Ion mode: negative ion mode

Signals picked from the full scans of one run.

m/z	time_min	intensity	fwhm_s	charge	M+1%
368.987	13.31	4.1e0	7	-	-
309.174	13.33	1.6e1	18	-	-
713.169	13.37	1.3e1	15	-	-
518.971	13.37	1.1e1	8	-	-
199.854	13.37	4.7e0	9	-	-
316.857	13.37	4.2e0	8	-	-
146.898	13.38	1.9e1	14	-	-
486.282	13.38	8.8e0	9	-	-
103.923	13.38	4.1e0	6	-	-
104.932	13.42	6.1e0	6	-	-
113.925	13.42	4.1e0	5	-	-
143.898	13.43	1.4e1	6	-	-
101.968	13.45	7.3e0	15	-	-
855.510	13.45	5.1e0	13	-	-
262.813	13.45	5.1e0	5	-	-
159.894	13.47	2.1e1	15	-	-
145.898	13.47	8.7e0	15	-	-
127.929	13.47	5.1e0	8	-	-
118.922	13.48	6.3e0	9	-	-
118.926	13.50	1.0e1	9	-	-
114.932	13.50	3.0e0	8	-	-
164.895	13.52	1.7e1	15	-	-
144.923	13.52	1.1e1	14	-	-
342.858	13.52	8.1e0	10	-	-
123.903	13.52	6.1e0	5	-	-
142.945	13.52	5.1e0	18	-	-
309.173	13.54	1.7e1	7	-	-
198.893	13.54	7.7e0	19	-	-
167.884	13.55	7.5e0	6	-	-
330.824	13.57	6.6e0	7	-	-
112.987	13.59	1.7e1	5	-	-
163.887	13.59	4.1e0	6	-	-
140.898	13.62	6.6e0	8	-	-
719.456	13.62	5.1e0	6	-	-
274.797	13.62	4.4e0	7	-	-
200.890	13.64	2.3e1	6	-	-
159.891	13.65	1.8e1	22	-	-
112.985	13.65	1.7e1	16	-	-
146.931	13.67	9.1e0	14	-	-
101.934	13.72	9.1e0	8	-	-
562.700	13.74	5.1e0	12	-	-
146.899	13.76	1.4e1	12	-	-
145.902	13.77	8.1e0	9	-	-
309.178	13.79	6.1e0	7	-	-
178.847	13.81	1.5e1	24	-	-
293.177	13.82	6.5e0	8	-	-
117.926	13.84	2.0e1	5	-	-
486.293	13.84	8.1e0	8	-	-
1094.339	13.84	4.1e0	8	-	-
118.928	13.86	8.1e0	12	-	-
216.845	13.88	6.1e0	7	-	-
344.858	13.89	1.4e1	5	-	-
122.970	13.91	2.5e1	40	-	-
154.947	13.91	6.1e0	13	-	-
178.843	13.94	1.4e1	19	-	-
143.899	13.96	1.4e1	5	-	-
137.011	13.96	6.1e0	7	-	-
164.895	13.99	1.9e1	15	-	-
174.870	13.99	1.5e1	5	-	-
118.925	13.99	1.1e1	6	-	-
134.895	14.01	1.6e1	44	-	-
325.186	14.01	8.1e0	10	-	-
260.827	14.03	5.1e0	9	-	-
132.924	14.05	4.1e0	6	-	-
1317.158	14.05	3.0e0	7	-	-
160.893	14.06	2.2e1	67	-	-
143.896	14.06	1.1e1	6	-	-
114.936	14.06	7.1e0	8	-	-
145.901	14.06	7.1e0	6	-	-
714.225	14.06	4.1e0	6	-	-
246.849	14.08	5.1e0	8	-	-
833.545	14.08	4.1e0	6	-	-
713.175	14.11	1.3e1	13	-	-
202.889	14.11	5.3e0	6	-	-
138.895	14.11	5.1e0	9	-	-
485.287	14.13	2.4e1	22	-	-
159.896	14.15	1.9e1	8	-	-
198.898	14.15	7.6e0	7	-	-
142.884	14.16	1.2e1	12	-	-
136.897	14.16	1.1e1	7	-	-
144.930	14.16	8.3e0	8	-	-
101.932	14.20	7.1e0	10	-	-
637.148	14.22	1.2e1	15	-	-
353.205	14.23	1.0e1	8	-	-
148.898	14.25	9.1e0	15	-	-
202.886	14.25	8.1e0	13	-	-
156.897	14.27	2.0e1	23	-	-
164.895	14.27	1.5e1	8	-	-
114.936	14.28	6.1e0	6	-	-
246.866	14.28	5.1e0	9	-	-
118.930	14.30	1.5e1	6	-	-
713.181	14.30	1.3e1	9	-	-
102.936	14.30	1.1e1	6	-	-
168.991	14.30	6.1e0	10	-	-
134.895	14.32	1.9e1	7	-	-
164.895	14.32	1.5e1	8	-	-
143.896	14.32	1.2e1	8	-	-
198.899	14.33	1.1e1	6	-	-
244.861	14.35	7.1e0	11	-	-
136.893	14.37	1.0e1	16	-	-
113.926	14.39	6.0e0	12	-	-
158.897	14.40	1.7e1	22	-	-
637.154	14.40	1.0e1	7	-	-
181.895	14.42	5.1e0	10	-	-
114.941	14.42	4.1e0	6	-	-
705.463	14.44	3.0e0	10	-	-
485.284	14.45	1.9e1	7	-	-
156.890	14.45	1.3e1	7	-	-
142.889	14.45	1.2e1	11	-	-
158.893	14.50	1.8e1	13	-	-
738.515	14.50	1.5e1	9	-	-
221.841	14.50	3.0e0	8	-	-
172.951	14.52	5.1e0	9	-	-
134.897	14.54	1.7e1	9	-	-
140.905	14.54	6.1e0	6	-	-
344.852	14.56	8.1e0	8	-	-
104.931	14.57	4.1e0	16	-	-
146.897	14.59	1.5e1	9	-	-
154.946	14.59	9.1e0	5	-	-
162.896	14.61	2.2e1	9	-	-
719.477	14.61	5.9e0	6	-	-
681.523	14.61	3.0e0	9	-	-
713.182	14.66	1.7e1	5	-	-
136.896	14.66	1.4e1	6	-	-
216.855	14.66	5.1e0	11	-	-
113.924	14.69	1.2e1	6	-	-
122.970	14.71	1.8e1	18	-	-
127.933	14.71	5.1e0	20	-	-
485.278	14.73	2.1e1	15	-	-
102.967	14.76	5.5e0	12	-	-
705.455	14.78	8.1e0	8	-	-
144.890	14.79	2.4e1	11	-	-
926.241	14.79	1.3e1	9	-	-
180.939	14.79	1.3e1	15	-	-
218.827	14.81	7.0e0	6	-	-
344.852	14.83	8.1e0	8	-	-
176.848	14.84	1.7e1	10	-	-
174.865	14.86	1.4e1	24	-	-
143.902	14.86	1.0e1	6	-	-
123.904	14.88	9.1e0	9	-	-
160.893	14.90	2.4e1	22	-	-
164.893	14.90	1.8e1	8	-	-
198.899	14.91	1.4e1	10	-	-
178.946	14.91	9.1e0	14	-	-
240.872	14.93	1.4e1	9	-	-
179.862	14.93	6.5e0	9	-	-
156.897	14.95	2.4e1	8	-	-
134.896	14.95	2.2e1	28	-	-
113.927	14.95	1.3e1	13	-	-
142.890	14.98	1.6e1	11	-	-
196.898	14.98	7.3e0	12	-	-
158.894	15.00	1.9e1	23	-	-
118.927	15.00	1.5e1	22	-	-
169.878	15.00	9.7e0	8	-	-
261.815	15.00	6.9e0	7	-	-
182.993	15.00	6.1e0	7	-	-
485.280	15.01	2.4e1	7	-	-
353.204	15.01	2.0e1	8	-	-
200.891	15.01	1.7e1	16	-	-
176.843	15.01	1.6e1	9	-	-
237.869	15.03	1.2e1	4	-	-
158.940	15.03	7.1e0	11	-	-
311.167	15.05	4.1e0	6	-	-
738.512	15.07	2.4e1	8	-	-
161.894	15.07	2.2e1	23	-	-
144.889	15.10	2.2e1	11	-	-
638.152	15.10	9.1e0	10	-	-
705.444	15.12	1.8e1	6	-	-
216.854	15.12	1.1e1	10	-	-
208.826	15.12	6.1e0	15	-	-
262.817	15.13	1.5e1	12	-	-
637.149	15.13	1.0e1	16	-	-
735.539	15.13	4.7e0	10	-	-
142.885	15.15	2.3e1	8	-	-
101.936	15.15	2.2e1	4	-	-
167.878	15.15	1.5e1	4	-	-
154.946	15.17	1.0e1	18	-	-
304.782	15.17	8.1e0	9	-	-
585.366	15.17	8.1e0	9	-	-
164.897	15.20	2.4e1	28	-	-
169.879	15.20	2.0e1	14	-	-
143.902	15.20	1.8e1	7	-	-
122.970	15.20	9.1e0	9	-	-
113.925	15.22	1.6e1	12	-	-
136.892	15.22	1.1e1	22	-	-
199.850	15.24	1.6e1	21	-	-
926.234	15.25	2.3e1	7	-	-
148.900	15.25	1.1e1	14	-	-
707.462	15.27	1.1e1	7	-	-
325.190	15.29	1.6e1	5	-	-
102.931	15.32	9.4e0	6	-	-
719.464	15.32	9.1e0	14	-	-
925.229	15.34	2.5e1	23	-	-
118.928	15.39	1.6e1	23	-	-
274.788	15.39	1.0e1	12	-	-
142.891	15.42	2.5e1	13	-	-
140.900	15.42	1.9e1	14	-	-
927.253	15.42	1.0e1	9	-	-
154.946	15.42	1.0e1	11	-	-
180.842	15.44	1.2e1	10	-	-
216.850	15.47	1.2e1	6	-	-
200.856	15.49	1.7e1	7	-	-
101.934	15.51	2.1e1	9	-	-
125.933	15.54	6.1e0	7	-	-
100.967	15.56	2.3e1	7	-	-
114.936	15.56	2.0e1	32	-	-
216.855	15.56	1.3e1	15	-	-
486.290	15.56	1.1e1	9	-	-
706.463	15.59	2.4e1	22	-	-
167.876	15.59	1.7e1	6	-	-
140.900	15.59	1.7e1	13	-	-
132.872	15.59	7.1e0	11	-	-
123.905	15.61	1.5e1	6	-	-
154.943	15.61	8.1e0	9	-	-
719.439	15.61	7.1e0	9	-	-
178.842	15.66	2.3e1	10	-	-
100.970	15.66	1.8e1	7	-	-
182.991	15.66	1.4e1	12	-	-
158.893	15.68	2.2e1	32	-	-
102.932	15.68	8.2e0	12	-	-
101.933	15.69	1.8e1	11	-	-
240.870	15.69	1.3e1	6	-	-
143.903	15.69	1.2e1	7	-	-
259.816	15.69	8.7e0	10	-	-
186.887	15.69	7.1e0	13	-	-
134.892	15.71	2.3e1	33	-	-
154.949	15.71	1.4e1	8	-	-
325.182	15.73	2.6e1	31	-	-
146.899	15.73	2.3e1	19	-	-
927.247	15.73	1.3e1	6	-	-
156.897	15.78	2.5e1	23	-	-
180.841	15.78	2.2e1	9	-	-
637.152	15.78	1.2e1	6	-	-
501.130	15.78	8.1e0	5	-	-
164.899	15.80	1.9e1	9	-	-
125.901	15.80	1.0e1	34	-	-
143.899	15.81	1.4e1	14	-	-
240.824	15.81	6.1e0	10	-	-
144.889	15.83	2.2e1	9	-	-
169.874	15.83	1.5e1	4	-	-
118.927	15.83	1.5e1	14	-	-
637.141	15.83	1.1e1	10	-	-
397.214	15.83	4.1e0	7	-	-
100.967	15.85	1.9e1	18	-	-
486.285	15.86	1.2e1	12	-	-
218.827	15.88	8.1e0	8	-	-
714.180	15.90	2.2e1	18	-	-
114.936	15.92	1.7e1	8	-	-
134.864	15.92	1.1e1	31	-	-
457.313	15.93	6.1e0	7	-	-
144.885	15.95	1.7e1	10	-	-
216.853	15.95	1.4e1	20	-	-
143.899	15.95	1.0e1	11	-	-
927.229	15.95	9.6e0	24	-	-
148.903	15.95	8.1e0	11	-	-
982.228	15.95	3.0e0	8	-	-
123.900	15.97	1.5e1	7	-	-
627.413	15.97	7.1e0	15	-	-
169.877	15.98	1.8e1	14	-	-
171.875	15.98	7.1e0	5	-	-
174.859	15.98	6.1e0	7	-	-
169.985	15.98	6.1e0	6	-	-
981.274	16.00	7.1e0	7	-	-
140.895	16.00	7.1e0	7	-	-
259.825	16.00	6.1e0	11	-	-
706.445	16.02	1.8e1	5	-	-
486.291	16.02	7.1e0	9	-	-
763.437	16.02	3.0e0	9	-	-
176.840	16.03	1.5e1	7	-	-
135.897	16.03	8.4e0	8	-	-
261.808	16.03	5.1e0	6	-	-
132.922	16.05	1.0e1	22	-	-
707.483	16.05	6.6e0	11	-	-
278.770	16.05	5.7e0	8	-	-
245.812	16.05	5.1e0	8	-	-
161.892	16.07	1.7e1	19	-	-
136.891	16.07	1.2e1	8	-	-
499.364	16.07	7.1e0	7	-	-
164.894	16.09	1.5e1	16	-	-
146.902	16.09	1.0e1	12	-	-
240.869	16.09	1.0e1	9	-	-
599.333	16.10	1.2e1	13	-	-
197.858	16.10	5.1e0	10	-	-
140.900	16.12	7.1e0	12	-	-
144.882	16.14	1.6e1	5	-	-
641.412	16.14	1.1e1	6	-	-
399.697	16.14	4.5e0	5	-	-
201.856	16.15	1.2e1	7	-	-
125.931	16.15	7.1e0	16	-	-
274.788	16.15	4.1e0	12	-	-
100.966	16.17	6.7e0	12	-	-
160.894	16.19	2.4e1	35	-	-
355.156	16.19	8.1e0	12	-	-
132.997	16.19	4.1e0	8	-	-
383.710	16.20	2.4e1	10	-	-
320.721	16.20	5.1e0	11	-	-
114.933	16.22	1.1e1	6	-	-
102.932	16.24	1.5e1	5	-	-
381.708	16.24	9.1e0	7	-	-
235.821	16.24	7.1e0	6	-	-
653.379	16.24	4.1e0	7	-	-
353.197	16.26	9.0e0	13	-	-
244.824	16.26	8.1e0	6	-	-
242.816	16.26	8.1e0	14	-	-
741.436	16.27	1.6e1	5	-	-
145.900	16.27	8.0e0	11	-	-
501.130	16.27	6.1e0	21	-	-
176.845	16.29	2.2e1	12	-	-
159.894	16.29	1.7e1	22	-	-
136.893	16.29	1.5e1	10	-	-
457.313	16.29	6.1e0	12	-	-
293.182	16.31	1.8e1	6	-	-
397.221	16.31	9.1e0	6	-	-
243.819	16.31	8.1e0	9	-	-
381.718	16.31	8.1e0	7	-	-
613.403	16.31	6.1e0	12	-	-
145.895	16.31	3.1e0	10	-	-
926.223	16.34	2.6e1	8	-	-
202.854	16.36	1.5e1	4	-	-
146.894	16.36	1.2e1	10	-	-
198.863	16.36	1.0e1	11	-	-
143.901	16.36	9.7e0	11	-	-
134.867	16.36	8.6e0	9	-	-
789.218	16.36	8.1e0	12	-	-
484.644	16.36	5.1e0	10	-	-
585.379	16.36	3.0e0	7	-	-
714.186	16.37	1.6e1	12	-	-
216.854	16.39	2.1e1	15	-	-
161.899	16.39	1.0e1	6	-	-
158.891	16.39	9.0e0	10	-	-
118.927	16.41	1.5e1	16	-	-
222.840	16.41	8.1e0	14	-	-
123.906	16.41	5.1e0	15	-	-
117.066	16.41	3.0e0	5	-	-
184.863	16.43	1.7e1	6	-	-
1001.252	16.43	6.7e0	11	-	-
168.990	16.43	6.1e0	7	-	-
713.174	16.44	2.5e1	7	-	-
142.883	16.44	1.3e1	18	-	-
385.708	16.44	1.2e1	29	-	-
723.589	16.44	5.2e0	9	-	-
384.709	16.46	1.8e1	24	-	-
132.924	16.46	1.1e1	12	-	-
293.176	16.48	1.9e1	6	-	-
164.897	16.48	9.1e0	7	-	-
484.625	16.48	6.1e0	10	-	-
274.788	16.48	6.1e0	10	-	-
485.292	16.49	2.4e1	15	-	-
382.713	16.49	6.1e0	14	-	-
926.232	16.51	2.3e1	15	-	-
144.886	16.51	1.9e1	5	-	-
114.934	16.51	1.0e1	13	-	-
144.926	16.51	6.8e0	15	-	-
276.786	16.51	5.1e0	7	-	-
178.887	16.51	4.1e0	7	-	-
201.859	16.53	2.5e1	9	-	-
236.814	16.53	1.1e1	14	-	-
143.898	16.53	5.5e0	7	-	-
145.900	16.53	4.9e0	8	-	-
125.923	16.55	6.1e0	5	-	-
425.368	16.56	6.1e0	11	-	-
202.855	16.58	1.3e1	13	-	-
293.181	16.58	1.3e1	7	-	-
156.894	16.58	1.1e1	18	-	-
169.880	16.58	1.0e1	9	-	-
320.717	16.60	5.1e0	6	-	-
219.984	16.61	1.4e1	6	-	-
166.987	16.61	4.1e0	7	-	-
201.856	16.63	2.5e1	5	-	-
114.932	16.63	1.2e1	9	-	-
236.814	16.63	1.1e1	14	-	-
125.903	16.65	5.1e0	7	-	-
169.989	16.65	5.1e0	6	-	-
260.819	16.66	7.1e0	7	-	-
135.897	16.68	7.1e0	9	-	-
425.111	16.70	9.1e0	8	-	-
399.705	16.72	1.4e1	10	-	-
164.897	16.73	7.1e0	17	-	-
284.783	16.75	5.1e0	15	-	-
637.133	16.77	8.1e0	11	-	-
713.176	16.78	2.4e1	8	-	-
144.925	16.78	1.2e1	6	-	-
132.927	16.78	1.0e1	14	-	-
161.890	16.82	1.7e1	7	-	-
262.789	16.82	6.5e0	10	-	-
114.936	16.83	9.1e0	13	-	-
243.823	16.83	7.1e0	7	-	-
483.634	16.83	7.1e0	10	-	-
132.923	16.85	1.0e1	11	-	-
706.457	16.85	5.1e0	10	-	-
142.880	16.87	1.1e1	17	-	-
216.853	16.87	1.0e1	26	-	-
118.926	16.87	9.1e0	9	-	-
485.286	16.89	1.8e1	15	-	-
143.896	16.89	4.6e0	8	-	-
517.108	16.89	4.1e0	8	-	-
178.845	16.90	1.8e1	7	-	-
176.851	16.90	1.4e1	8	-	-
691.529	16.90	9.1e0	9	-	-
425.105	16.90	9.1e0	10	-	-
